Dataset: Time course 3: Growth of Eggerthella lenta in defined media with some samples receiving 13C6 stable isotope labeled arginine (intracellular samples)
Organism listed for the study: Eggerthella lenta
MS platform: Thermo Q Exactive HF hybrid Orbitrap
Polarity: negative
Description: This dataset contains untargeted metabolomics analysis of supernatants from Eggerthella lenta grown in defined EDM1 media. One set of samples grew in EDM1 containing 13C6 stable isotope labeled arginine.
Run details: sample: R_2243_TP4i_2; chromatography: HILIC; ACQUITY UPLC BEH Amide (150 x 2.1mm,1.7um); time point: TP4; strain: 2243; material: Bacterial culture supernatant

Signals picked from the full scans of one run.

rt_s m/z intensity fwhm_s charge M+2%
474 312.8365 5.4e4 22 1 -
474 100.9151 5.0e4 11 - -
474 165.8945 4.4e4 25 - -
474 115.9166 3.9e4 16 - -
474 146.9686 2.3e4 11 - -
474 118.9327 2.1e4 18 - -
474 61.9793 1.8e4 14 - -
475 115.9286 1.5e4 11 - -
475 223.9088 1.1e5 26 - -
475 252.9037 2.2e4 21 - -
475 275.9063 1.6e4 23 - -
476 163.8975 1.3e5 25 - -
476 195.9060 6.3e4 27 1 -
476 328.9041 3.3e4 25 - -
476 260.9164 2.4e4 24 - -
476 189.9318 1.7e4 22 - -
476 232.0942 1.5e4 3 - -
476 185.9114 1.4e4 22 - -
476 332.8698 1.3e4 17 - -
476 217.9012 1.2e4 16 - -
477 199.9695 2.7e4 3 - -
477 144.9433 1.6e4 25 - -
477 353.8964 1.5e4 12 - -
477 237.0917 1.3e4 3 - -
478 201.9063 7.4e4 23 - -
478 335.8914 4.7e4 22 - -
478 285.9088 4.0e4 24 - -
478 100.9304 1.7e4 8 - -
478 212.1301 1.2e4 26 - -
479 239.9033 2.9e4 23 - -
479 132.9002 2.5e4 19 - -
479 121.9047 1.4e4 25 - -
479 330.8996 1.4e4 25 - -
479 119.9244 1.3e4 27 - -
479 403.8789 1.3e4 21 - -
480 325.8625 2.0e4 20 - -
480 91.0004 2.0e4 12 - -
480 89.0245 1.9e5 6 - -
480 96.9697 1.0e5 15 - -
480 224.9087 2.3e4 25 - -
